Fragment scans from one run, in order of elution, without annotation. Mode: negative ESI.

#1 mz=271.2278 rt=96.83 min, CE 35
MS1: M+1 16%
93.0285 47
165.0817 49
183.2019 47
209.1890 85
211.0569 57
227.1428 347
253.2426 999
254.9765 81

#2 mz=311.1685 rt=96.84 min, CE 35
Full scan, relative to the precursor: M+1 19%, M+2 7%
169.9226 57
182.9658 999
184.0630 224
197.0955 136
198.0490 53
239.1437 43
267.2294 64
293.1514 198

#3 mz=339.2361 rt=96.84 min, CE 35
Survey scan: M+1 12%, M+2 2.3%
170.0491 60
182.9547 593
184.0601 92
197.0580 50
271.3192 450
321.2560 999
323.1719 112

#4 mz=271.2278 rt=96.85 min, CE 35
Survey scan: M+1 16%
178.9387 189
210.1592 186
217.0235 460
225.1714 147
226.0759 772
226.7910 179
228.0464 463
254.3192 999
257.1592 508
258.0724 173

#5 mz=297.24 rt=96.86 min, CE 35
182.9584 575
184.0247 82
197.1354 47
198.1062 57
225.1365 69
253.2674 999
279.2282 493

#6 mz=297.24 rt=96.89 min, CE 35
182.9652 675
184.0061 144
197.2219 117
198.0573 142
225.1570 96
233.2242 72
253.2216 999
261.8736 86
279.3082 659

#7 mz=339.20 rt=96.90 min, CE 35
170.0121 65
183.0459 789
183.9469 148
197.0519 50
225.2659 47
271.2565 562
295.1979 159
311.2332 77
321.2886 999
323.3135 205

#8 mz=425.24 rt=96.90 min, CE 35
283.2233 155
313.2864 132
319.2916 141
363.1459 181
364.9363 238
367.1958 252
381.3621 373
397.4664 171
407.2827 999
408.0710 287

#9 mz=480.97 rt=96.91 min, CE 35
169.0989 107
218.9800 136
239.0497 98
281.1045 165
331.2355 162
363.2097 104
434.7128 103
437.4054 88
462.4986 149
463.4035 999

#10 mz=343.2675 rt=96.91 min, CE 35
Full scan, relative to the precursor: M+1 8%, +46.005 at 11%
281.2924 41
282.9698 40
297.0904 53
325.2369 999
326.1658 45
327.4029 68

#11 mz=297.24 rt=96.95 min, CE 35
169.9512 61
182.9616 727
184.0457 198
197.0261 76
198.0914 149
213.2140 49
225.0074 76
233.2166 121
261.9859 58
279.2531 999

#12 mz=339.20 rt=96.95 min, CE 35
170.0441 47
183.0317 659
184.1197 146
197.0015 97
271.3137 529
275.2424 97
295.2613 64
311.2534 93
321.2857 999
323.1544 87

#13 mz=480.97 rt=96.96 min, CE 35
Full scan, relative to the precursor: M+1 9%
169.0232 774
281.0184 774
331.1614 298
412.6515 340
434.4346 454
435.3009 298
437.0248 274
444.1689 295
462.4535 851
463.3716 999

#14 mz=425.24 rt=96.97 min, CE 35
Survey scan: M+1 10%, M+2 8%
337.4039 116
339.3893 77
353.1825 207
366.9941 154
380.0529 116
381.4015 314
382.0458 178
389.3358 194
407.3564 999
408.3892 183

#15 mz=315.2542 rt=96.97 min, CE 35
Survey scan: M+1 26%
253.3093 718
271.2540 58
278.8882 42
297.2471 999

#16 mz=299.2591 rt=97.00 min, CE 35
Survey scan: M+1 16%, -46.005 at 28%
171.1253 52
185.0476 43
226.9718 43
237.1263 75
253.2084 554
255.2678 249
281.2823 999
282.1566 44
283.1871 119

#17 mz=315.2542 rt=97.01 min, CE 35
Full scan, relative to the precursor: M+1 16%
253.2797 706
287.1445 45
297.2469 999
299.3459 72

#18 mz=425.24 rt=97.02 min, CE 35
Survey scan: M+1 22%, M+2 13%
271.1975 73
287.1590 83
331.2999 90
338.2101 133
353.1936 127
355.2390 75
365.3026 102
379.2527 148
381.2943 123
407.3288 999

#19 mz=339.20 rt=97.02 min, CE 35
182.9482 547
184.0714 150
196.9511 74
225.0989 43
271.2975 353
275.2606 51
295.0938 113
321.2813 999
323.2417 82

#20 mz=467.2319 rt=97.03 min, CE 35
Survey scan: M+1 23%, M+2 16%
423.4143 40
449.3563 999
450.3589 300

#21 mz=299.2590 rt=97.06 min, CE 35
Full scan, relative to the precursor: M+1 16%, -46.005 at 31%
171.0753 66
184.9898 120
199.2331 58
225.2550 56
254.2177 86
255.2762 388
281.2708 999
282.3202 57
283.2481 101
284.1551 46

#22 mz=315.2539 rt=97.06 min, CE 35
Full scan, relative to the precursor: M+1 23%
253.2672 808
268.2726 48
271.3070 81
297.2510 999

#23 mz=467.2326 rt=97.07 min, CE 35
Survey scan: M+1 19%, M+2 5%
449.2730 999
450.3252 312

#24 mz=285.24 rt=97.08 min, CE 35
241.1969 85
249.1006 63
267.1115 999
268.0369 192
269.3309 73

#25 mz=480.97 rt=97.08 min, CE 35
168.9590 236
281.1913 671
331.1140 730
398.2118 207
412.4686 236
436.3783 372
437.5056 206
451.3724 450
462.0493 822
463.3752 999

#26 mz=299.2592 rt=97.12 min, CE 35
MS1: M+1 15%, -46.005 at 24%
215.2627 68
237.2221 83
239.0715 69
241.2752 77
253.3162 559
255.2689 413
263.2127 207
263.9815 68
281.2865 999
283.1801 63

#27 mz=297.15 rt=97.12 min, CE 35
182.9734 428
184.1308 60
197.1131 87
198.0510 87
225.1584 87
253.2566 999
279.2169 533

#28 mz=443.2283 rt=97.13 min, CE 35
335.3537 153
355.2871 81
363.3395 77
383.2065 74
387.4579 999
388.4584 101
389.3647 220
397.0521 117
399.0678 134
425.3907 280

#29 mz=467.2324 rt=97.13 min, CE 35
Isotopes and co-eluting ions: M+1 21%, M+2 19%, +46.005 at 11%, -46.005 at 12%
449.3250 999
450.3503 241

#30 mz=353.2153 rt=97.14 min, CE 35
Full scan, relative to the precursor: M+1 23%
259.2939 69
311.3050 57
325.8431 46
335.2927 999
336.2611 43
337.3289 336

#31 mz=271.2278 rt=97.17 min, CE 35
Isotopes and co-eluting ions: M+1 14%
154.8519 44
174.0576 59
189.2122 77
193.2290 69
199.2504 119
209.0025 250
235.0517 108
250.1539 55
253.1415 999
255.2148 287

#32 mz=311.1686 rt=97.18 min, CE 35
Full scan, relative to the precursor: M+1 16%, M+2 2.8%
182.9874 999
184.0478 214
197.0943 77
198.1667 60
225.1106 65
239.0840 73
249.2231 60
267.2053 66
293.1454 194

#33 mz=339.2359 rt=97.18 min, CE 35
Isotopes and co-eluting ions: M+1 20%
170.0165 50
182.9578 708
184.0392 93
197.1119 46
198.1107 41
245.2810 60
271.2963 417
295.0579 72
321.2541 999
323.3715 154

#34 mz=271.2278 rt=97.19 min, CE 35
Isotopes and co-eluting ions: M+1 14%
189.1338 121
212.2211 466
213.9791 461
226.1726 999
227.0081 95
228.0539 641
229.0521 191
245.3021 338
254.1602 556
254.8861 108

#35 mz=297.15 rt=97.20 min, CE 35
170.0891 55
182.9782 597
183.9885 151
197.0872 90
198.1350 158
199.1216 68
252.7355 64
261.8015 49
268.1682 54
279.2385 999

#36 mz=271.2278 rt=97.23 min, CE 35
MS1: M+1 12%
165.1081 77
197.2057 88
209.2124 238
227.1134 466
253.2339 999
255.1821 230

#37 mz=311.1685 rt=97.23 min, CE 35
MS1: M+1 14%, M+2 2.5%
170.0050 48
183.0049 999
184.0229 136
197.0383 133
198.0987 57
247.3083 61
293.3420 180

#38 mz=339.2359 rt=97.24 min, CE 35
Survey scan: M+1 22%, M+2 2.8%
183.0313 565
184.0815 151
197.1088 107
271.2423 321
321.2581 999
323.3832 120

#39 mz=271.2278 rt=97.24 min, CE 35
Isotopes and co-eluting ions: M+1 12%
202.2426 151
206.2538 357
212.1409 160
218.0332 324
220.2176 330
228.0974 999
236.1244 575
244.0901 599
252.2329 273
254.0524 912

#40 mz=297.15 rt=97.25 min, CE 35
183.0571 518
183.9732 89
198.1607 85
225.2462 134
233.0678 42
253.2861 999
279.3219 473

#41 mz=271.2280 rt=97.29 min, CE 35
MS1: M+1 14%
92.9775 71
115.1159 43
193.0274 51
197.1428 62
211.1397 88
225.2417 394
227.1129 297
251.2968 44
253.1629 999

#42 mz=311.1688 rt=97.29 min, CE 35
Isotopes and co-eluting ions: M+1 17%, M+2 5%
169.9060 41
182.9553 999
184.0280 144
197.1438 101
198.0673 63
211.9300 60
247.2086 81
249.1463 48
267.2523 111
293.2224 215

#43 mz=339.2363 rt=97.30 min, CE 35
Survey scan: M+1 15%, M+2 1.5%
128.9856 52
169.8736 79
183.0173 636
184.0616 66
196.9748 121
225.1277 54
271.2524 283
311.1900 47
321.2245 999

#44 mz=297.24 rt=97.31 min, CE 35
182.9728 549
184.0398 162
197.1737 80
197.9971 123
212.2152 44
213.1612 44
225.2450 155
253.2894 999
261.9001 58
279.2439 639

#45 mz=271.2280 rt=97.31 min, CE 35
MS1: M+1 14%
114.9397 121
176.1360 95
201.9123 146
202.9183 68
225.0830 133
226.0942 383
228.9460 256
230.9053 85
254.2681 999
254.9202 87

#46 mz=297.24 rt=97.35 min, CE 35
183.0725 421
184.0190 83
197.0475 62
198.1077 68
225.1508 114
253.2876 999
279.2933 529

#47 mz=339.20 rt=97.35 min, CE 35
169.9752 79
182.9553 804
183.9538 107
197.2089 52
295.2007 109
311.3163 73
321.2482 999
323.3519 57

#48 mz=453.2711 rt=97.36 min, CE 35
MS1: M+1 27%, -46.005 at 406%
407.4090 999
434.8596 53
435.4778 47

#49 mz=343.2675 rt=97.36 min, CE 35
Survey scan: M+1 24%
281.3081 55
299.2093 101
325.2659 999
326.2476 52

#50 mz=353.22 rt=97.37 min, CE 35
183.0609 44
259.2413 160
285.2350 93
295.0581 63
307.3349 68
335.3540 999
336.3532 83
337.2557 415

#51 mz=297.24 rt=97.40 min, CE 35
183.1006 360
183.9167 121
197.0263 52
198.1263 92
225.1876 62
253.2476 999

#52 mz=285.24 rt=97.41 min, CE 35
239.2398 247
267.1227 999
268.0912 163
269.1828 50

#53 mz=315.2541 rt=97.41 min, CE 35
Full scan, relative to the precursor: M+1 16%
253.2817 868
271.2458 141
279.0867 56
297.2148 999

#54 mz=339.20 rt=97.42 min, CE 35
169.9538 70
183.0523 668
184.0650 88
197.1345 48
271.3105 125
275.2160 52
295.2266 46
303.2140 45
321.3084 999
323.2957 126

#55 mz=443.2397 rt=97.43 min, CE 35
337.1681 166
387.4055 999
388.4100 360
389.4282 260
390.3175 268
399.1802 181
407.4620 170
424.3112 159
425.1193 290
425.7420 175

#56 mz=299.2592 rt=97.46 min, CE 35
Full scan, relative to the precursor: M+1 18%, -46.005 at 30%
114.9914 63
199.1060 106
253.2704 383
254.3209 159
279.2850 63
281.1986 999
282.1458 48
283.1903 147

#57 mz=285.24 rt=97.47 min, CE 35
239.2690 230
241.1960 100
267.0751 999
268.0889 145
269.1791 84

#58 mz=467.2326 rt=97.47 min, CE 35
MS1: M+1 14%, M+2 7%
449.3008 999
450.3172 261
451.5180 43

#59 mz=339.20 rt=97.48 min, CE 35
169.9473 76
183.0051 661
184.0276 140
271.2309 86
295.3300 113
311.2402 59
321.2947 999
323.3390 136

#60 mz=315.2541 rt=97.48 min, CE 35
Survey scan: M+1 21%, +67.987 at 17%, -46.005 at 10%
242.9921 44
297.2537 999

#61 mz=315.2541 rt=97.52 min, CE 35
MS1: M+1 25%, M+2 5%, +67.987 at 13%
217.2584 43
241.1437 42
255.1726 62
271.1611 73
279.1449 70
297.2957 999
298.1692 53

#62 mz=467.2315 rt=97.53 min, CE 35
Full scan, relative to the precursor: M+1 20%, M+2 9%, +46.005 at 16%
449.3013 999
450.3613 284
451.5044 54

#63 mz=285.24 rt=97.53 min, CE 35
241.2798 93
249.1976 96
267.1119 999
268.0006 97
269.1585 48

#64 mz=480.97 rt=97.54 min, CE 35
169.0677 281
213.1475 226
281.2030 146
331.0434 389
410.4314 150
436.4218 264
437.4733 279
449.1820 368
462.4989 519
463.3144 999

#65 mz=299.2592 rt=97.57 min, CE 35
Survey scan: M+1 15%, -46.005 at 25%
184.9892 97
225.0262 62
227.2126 155
237.2224 100
253.2000 782
255.2913 385
263.2335 216
281.3493 999
283.0480 168
284.1855 76

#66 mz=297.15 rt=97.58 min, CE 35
182.9684 905
183.9593 168
197.1153 64
225.2819 134
237.2712 91
252.7663 117
261.9328 90
279.3335 999

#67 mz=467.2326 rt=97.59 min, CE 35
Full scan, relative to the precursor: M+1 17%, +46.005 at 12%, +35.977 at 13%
449.3188 999
450.3915 388

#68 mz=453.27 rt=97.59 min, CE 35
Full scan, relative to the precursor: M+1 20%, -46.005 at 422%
200.9016 92
407.4201 999
409.2849 89
434.9923 80

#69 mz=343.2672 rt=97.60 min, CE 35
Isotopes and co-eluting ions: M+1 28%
113.0465 42
192.9451 47
281.2741 57
285.1316 50
325.2742 999
326.1556 52
327.2183 116

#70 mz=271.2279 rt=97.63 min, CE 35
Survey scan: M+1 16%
92.9928 74
208.9549 453
211.0312 223
213.0581 132
225.2310 867
227.1700 160
228.9929 67
235.0505 137
253.1153 999
255.1898 331

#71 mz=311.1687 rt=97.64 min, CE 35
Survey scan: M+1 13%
169.9319 55
182.9855 999
184.0237 161
197.0495 134
198.1111 47
247.2620 60
267.3235 77
293.3088 193

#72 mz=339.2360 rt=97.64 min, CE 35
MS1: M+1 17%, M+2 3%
169.9410 69
183.0378 657
183.9401 171
197.1327 64
198.0631 52
271.3319 188
294.9602 52
311.1528 82
321.2527 999
323.2795 85

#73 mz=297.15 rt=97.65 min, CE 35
183.1090 660
184.0585 173
196.9357 66
198.1080 42
225.2501 74
279.3114 999

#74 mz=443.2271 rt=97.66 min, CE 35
249.0823 135
253.1612 139
259.3221 109
353.2903 164
387.4390 999
389.3685 302
390.3228 114
396.9735 295
407.3148 117
425.2660 591

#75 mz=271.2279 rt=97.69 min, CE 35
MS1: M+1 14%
92.9108 64
197.1795 51
209.1178 54
211.2338 206
213.1233 53
227.0458 168
243.2213 60
251.1009 55
253.2799 999
255.2335 100

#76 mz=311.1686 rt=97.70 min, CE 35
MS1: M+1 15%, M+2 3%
183.0730 999
184.0937 226
197.0677 81
198.1173 42
225.0906 45
247.2716 86
267.2303 117
293.2216 163

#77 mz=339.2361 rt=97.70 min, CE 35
182.9380 665
184.0381 115
197.0141 82
225.0866 46
239.0158 42
271.3318 242
295.1685 85
311.3051 85
321.2852 999
323.3075 109

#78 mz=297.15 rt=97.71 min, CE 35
169.9912 42
183.0505 999
184.0784 234
197.0854 61
197.9755 72
213.2396 54
225.2253 129
233.0321 51
254.8504 49
279.3267 758

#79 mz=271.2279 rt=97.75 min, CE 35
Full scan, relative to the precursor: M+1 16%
198.9819 242
207.2625 93
211.1899 89
225.2790 649
227.1317 953
228.2684 85
241.2951 233
242.7228 95
253.1567 999
255.1992 174

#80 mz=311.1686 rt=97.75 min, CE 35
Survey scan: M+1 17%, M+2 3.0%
183.0295 999
184.0658 154
197.0862 148
267.1238 41
293.2476 166

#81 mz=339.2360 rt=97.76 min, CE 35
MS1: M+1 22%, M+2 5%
169.9132 74
182.9940 814
184.0146 111
198.0197 64
271.2783 259
295.2649 102
311.2932 62
321.2917 999
339.2366 46

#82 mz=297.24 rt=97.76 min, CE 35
182.9684 605
184.0265 130
225.2074 115
253.2506 999
279.2121 544

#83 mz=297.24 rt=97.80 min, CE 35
183.0663 999
183.9502 181
197.0427 81
213.1385 59
225.2640 122
226.0370 43
227.1461 50
261.8929 108
279.2796 951
280.1140 59

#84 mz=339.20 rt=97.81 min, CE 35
170.0555 68
183.0308 820
184.1182 85
225.9718 46
271.3176 201
295.0922 95
311.3247 83
321.2792 999
322.0376 53
323.2660 99

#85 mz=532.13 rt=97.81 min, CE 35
240.9145 45
242.8034 143
243.8507 105
257.8042 99
285.0346 75
327.1625 77
496.1953 999
497.2659 259
513.2294 141
514.2141 258

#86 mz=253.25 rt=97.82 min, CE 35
154.8173 64
162.9506 65
209.1364 228
211.2668 155
212.0617 86
214.7858 124
216.9271 143
223.1677 64
235.1918 416
237.1833 999

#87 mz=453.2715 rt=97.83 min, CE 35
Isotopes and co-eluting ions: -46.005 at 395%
200.9042 85
407.3331 999
409.3380 105
434.7898 83
435.4248 81

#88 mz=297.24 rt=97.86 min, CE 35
182.9566 692
183.9942 147
197.0639 52
225.2472 96
253.2716 999
279.3487 579

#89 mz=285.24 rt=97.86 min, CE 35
169.0532 40
185.1758 61
211.1373 53
227.2832 239
239.2797 290
241.0894 216
267.1327 999
268.1533 150
269.2201 120

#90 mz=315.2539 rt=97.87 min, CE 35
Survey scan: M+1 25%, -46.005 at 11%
253.2420 999
255.1947 73
295.2126 55
297.3188 935

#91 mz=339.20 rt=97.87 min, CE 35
169.9326 77
183.0174 774
183.9976 135
197.1624 101
271.2031 315
295.1950 92
296.0625 51
321.3282 999
322.6620 52
323.3705 79

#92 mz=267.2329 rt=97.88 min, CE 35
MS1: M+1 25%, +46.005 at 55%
223.1131 85
239.1999 57
249.2162 999

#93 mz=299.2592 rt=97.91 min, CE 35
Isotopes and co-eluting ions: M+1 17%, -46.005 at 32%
185.1058 104
197.1836 67
198.8990 82
227.1526 50
231.1897 54
237.1837 74
239.1798 82
255.2809 474
263.1970 166
281.3412 999

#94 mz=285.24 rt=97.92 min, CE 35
223.2656 45
241.1774 77
267.0933 999
268.0925 213
268.9742 52

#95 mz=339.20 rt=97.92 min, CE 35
169.9256 44
183.0217 575
184.0828 73
197.2531 65
245.0865 61
271.1957 88
275.3436 61
295.2075 50
321.2967 999
323.3215 139

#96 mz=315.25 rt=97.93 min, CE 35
225.2213 60
253.3187 979
255.2475 47
271.1459 48
297.2530 999
298.1453 57

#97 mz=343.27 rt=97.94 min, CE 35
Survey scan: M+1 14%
325.3179 999
327.2839 46

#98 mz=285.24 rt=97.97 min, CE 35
223.1558 59
239.3032 108
241.1280 106
267.1859 999
268.0334 112

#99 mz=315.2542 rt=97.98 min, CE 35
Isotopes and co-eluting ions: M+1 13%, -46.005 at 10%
271.2103 47
297.3169 999

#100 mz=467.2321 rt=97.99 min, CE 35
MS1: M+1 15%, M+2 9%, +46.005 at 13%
449.3025 999
450.3656 260

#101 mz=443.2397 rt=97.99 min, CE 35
353.3121 338
355.2387 162
375.0017 172
384.8706 180
387.4052 999
388.4470 350
389.3111 172
399.3379 275
424.4819 240
425.3763 729

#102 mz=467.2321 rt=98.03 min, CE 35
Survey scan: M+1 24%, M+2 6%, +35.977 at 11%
423.1869 53
449.3426 999
450.3639 377

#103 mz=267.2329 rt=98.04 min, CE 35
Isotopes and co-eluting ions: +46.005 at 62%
223.2050 106
249.2116 999

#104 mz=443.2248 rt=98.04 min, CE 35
293.0755 117
337.3143 156
369.0591 117
378.1451 86
387.3843 999
389.2823 311
396.9664 119
399.2643 241
424.4819 157
425.4383 668

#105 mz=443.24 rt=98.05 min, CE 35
197.2430 218
325.2935 196
335.3406 338
353.3114 444
355.0988 486
369.4021 281
406.1480 180
415.2862 271
419.2331 181
425.2569 999

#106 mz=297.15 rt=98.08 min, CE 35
170.1062 48
182.9565 719
184.0712 173
198.0854 68
213.0857 45
225.2247 134
253.3058 999
262.0392 46

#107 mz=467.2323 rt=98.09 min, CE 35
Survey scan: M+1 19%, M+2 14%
448.7799 89
449.4007 999
450.3290 404
451.4701 53

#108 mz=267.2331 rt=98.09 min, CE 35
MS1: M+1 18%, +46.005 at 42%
211.1120 49
223.1751 88
249.2589 999

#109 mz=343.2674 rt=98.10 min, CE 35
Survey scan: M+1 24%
269.1806 46
283.2415 63
299.2619 76
325.3932 999
327.3510 61

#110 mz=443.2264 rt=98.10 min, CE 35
198.9403 255
242.7813 272
259.2376 258
353.4116 894
388.3842 251
389.4475 715
390.4299 343
398.2465 466
399.4476 999
424.9102 697

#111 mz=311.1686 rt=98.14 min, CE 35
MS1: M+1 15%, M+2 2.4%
169.9776 45
182.9697 999
184.0129 167
196.9662 112
198.1346 55
226.1107 50
247.2606 62
249.2142 53
267.2604 111
293.2441 118

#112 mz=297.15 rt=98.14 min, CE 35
182.9309 792
184.0011 116
197.1809 78
253.2376 999
261.9767 51
279.3115 625

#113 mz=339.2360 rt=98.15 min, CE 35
182.9467 950
183.9998 110
198.0498 79
253.2512 70
271.2848 80
295.2516 115
303.1404 60
319.0966 67
321.2744 999
323.1015 254

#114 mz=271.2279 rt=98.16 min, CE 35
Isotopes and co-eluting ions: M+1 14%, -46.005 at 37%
169.1968 65
193.1853 82
197.0861 100
211.1973 150
225.2580 999
227.1508 709
235.1178 183
241.1449 102
253.2433 700
255.1519 209

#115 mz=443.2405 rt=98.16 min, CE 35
178.8214 188
335.3396 224
353.4178 582
387.4599 999
398.2744 268
399.1480 216
407.1530 188
424.3517 320
425.3561 310
426.8800 228

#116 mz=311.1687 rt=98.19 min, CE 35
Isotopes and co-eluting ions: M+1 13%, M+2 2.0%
183.0382 999
184.0822 176
197.0961 94
198.1375 98
249.3131 44
267.2438 61
293.1688 158

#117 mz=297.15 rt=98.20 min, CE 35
182.9371 999
183.9131 130
197.1308 62
197.9775 64
225.1759 90
226.0720 53
233.1628 101
279.2017 623

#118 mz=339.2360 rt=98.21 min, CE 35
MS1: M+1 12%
169.8764 79
182.9678 808
184.0491 72
197.1275 49
225.1220 73
241.1232 40
270.8590 60
295.2258 123
321.2277 999
323.3845 161

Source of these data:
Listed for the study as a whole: food metagenome, blank sample
Mass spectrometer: LTQ-FT (Thermo Fisher Scientific)
Sample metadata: organism: food metagenome; food: Yogurt
Study: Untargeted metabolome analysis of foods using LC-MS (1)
